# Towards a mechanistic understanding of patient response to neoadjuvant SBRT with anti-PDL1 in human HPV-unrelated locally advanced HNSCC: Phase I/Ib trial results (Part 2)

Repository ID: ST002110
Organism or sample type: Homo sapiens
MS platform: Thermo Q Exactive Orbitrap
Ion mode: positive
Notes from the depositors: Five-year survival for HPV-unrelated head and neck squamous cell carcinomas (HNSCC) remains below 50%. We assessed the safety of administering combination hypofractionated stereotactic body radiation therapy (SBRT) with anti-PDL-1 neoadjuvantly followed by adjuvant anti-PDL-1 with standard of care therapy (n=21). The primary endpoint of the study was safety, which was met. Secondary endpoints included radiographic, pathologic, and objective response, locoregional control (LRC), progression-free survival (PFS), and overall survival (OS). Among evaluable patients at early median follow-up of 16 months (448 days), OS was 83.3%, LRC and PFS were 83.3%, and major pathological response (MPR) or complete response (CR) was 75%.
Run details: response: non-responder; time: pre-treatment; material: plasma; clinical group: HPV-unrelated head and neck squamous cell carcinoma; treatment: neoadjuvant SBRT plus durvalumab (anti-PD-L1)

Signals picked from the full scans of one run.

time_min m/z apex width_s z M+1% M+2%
4.12 146.989 3.8e4 2 - - -
4.12 234.947 3.4e4 3 - - -
4.12 254.067 3.3e4 3 - - -
4.13 241.998 6.2e4 15 - - -
4.13 211.004 4.6e4 5 - - -
4.13 85.067 4.0e4 1 - - -
4.14 132.035 1.7e5 3 - - -
4.14 297.861 6.1e4 14 - - -
4.14 302.896 4.8e4 2 - - -
4.14 236.956 4.5e4 17 - - -
4.14 278.897 4.3e4 2 - - -
4.14 128.107 4.1e4 2 - - -
4.14 202.973 4.0e4 3 - - -
4.14 199.001 3.9e4 16 - - -
4.14 105.963 3.8e4 6 - - -
4.15 214.003 1.1e5 16 - - -
4.15 164.006 6.9e4 13 - - -
4.15 310.022 4.2e4 17 - - -
4.16 78.999 4.0e4 8 - - -
4.16 284.834 3.9e4 5 - - -
4.16 293.854 3.3e4 4 - - -
4.17 378.041 4.1e4 9 - - -
4.17 184.026 4.1e4 6 - - -
4.17 303.058 2.7e4 3 - - -
4.17 149.966 7.9e4 12 - - -
4.17 355.011 7.7e4 22 - - -
4.17 136.022 4.0e4 10 - - -
4.17 228.232 3.6e4 18 - - -
4.17 91.009 3.5e4 3 - - -
4.18 164.995 1.1e5 18 - - -
4.18 191.956 1.0e5 13 - - -
4.19 185.988 7.2e4 2 - - -
4.19 156.981 5.8e4 1 - - -
4.19 357.008 4.9e4 9 - - -
4.19 131.035 3.7e4 2 - - -
4.19 121.971 7.5e4 16 - - -
4.19 117.934 4.3e4 10 - - -
4.19 187.984 4.0e4 5 - - -
4.19 133.101 3.5e4 3 - - -
4.20 100.014 9.8e4 3 - - -
4.20 278.897 3.6e4 4 - - -
4.21 209.003 3.8e4 9 - - -
4.21 359.007 3.6e4 7 - - -
4.21 128.971 2.3e4 2 - - -
4.21 237.954 4.4e4 20 - - -
4.21 251.928 2.9e4 4 - - -
4.22 112.519 2.4e5 2 - - -
4.22 354.011 1.4e5 32 - - -
4.22 141.989 5.9e4 2 - - -
4.22 114.055 3.0e4 2 - - -
4.22 208.190 2.8e4 5 - - -
4.22 172.993 2.4e4 3 - - -
4.23 84.057 1.7e5 4 - - -
4.23 135.084 3.2e4 3 - - -
4.23 173.078 3.2e4 7 - - -
4.23 92.503 2.9e4 5 - - -
4.23 219.019 2.6e4 3 - - -
4.24 101.011 4.3e4 5 - - -
4.25 191.982 2.6e4 1 - - -
4.25 70.013 2.5e4 3 - - -
4.25 183.029 2.8e4 7 - - -
4.26 212.003 3.0e4 2 - - -
4.26 333.914 3.0e4 3 - - -
4.26 91.507 2.5e4 3 - - -
4.27 184.485 2.6e4 2 - - -
4.27 160.965 2.4e4 2 - - -
4.27 118.527 2.3e4 5 - - -
4.27 152.071 3.2e4 2 - - -
4.28 184.026 2.5e4 2 - - -
4.28 238.927 2.2e4 1 - - -
4.29 211.131 2.1e4 2 - - -
4.31 157.122 2.3e4 4 - - -
4.31 101.011 3.9e4 4 - - -
4.31 107.517 3.8e4 5 - - -
4.31 69.070 2.1e4 2 - - -
4.32 123.044 2.5e4 3 - - -
4.32 91.008 2.4e4 3 - - -
4.32 73.065 2.5e4 6 - - -
4.33 90.008 5.3e4 6 - - -
4.33 486.960 2.7e4 9 - - -
4.33 128.971 2.5e4 10 - - -
4.34 112.520 1.5e5 6 - - -
4.34 183.985 4.7e4 2 - - -
4.34 212.003 3.4e4 19 - - -
4.34 277.965 2.9e4 4 - - -
4.34 235.169 2.6e4 6 - - -
4.35 128.070 2.8e4 4 - - -
4.35 203.994 2.6e4 4 - - -
4.35 101.011 2.6e4 3 - - -
4.35 250.147 2.4e4 4 - - -
4.35 285.868 2.2e4 5 - - -
4.35 122.547 1.0e5 3 - - -
4.35 217.959 3.2e4 4 - - -
4.35 157.948 2.9e4 5 - - -
4.35 187.960 2.8e4 6 - - -
4.35 305.017 2.6e4 5 - - -
4.36 159.006 3.3e4 23 - - -
4.36 118.028 2.8e4 4 - - -
4.36 70.013 2.7e4 5 - - -
4.36 297.861 2.6e4 5 - - -
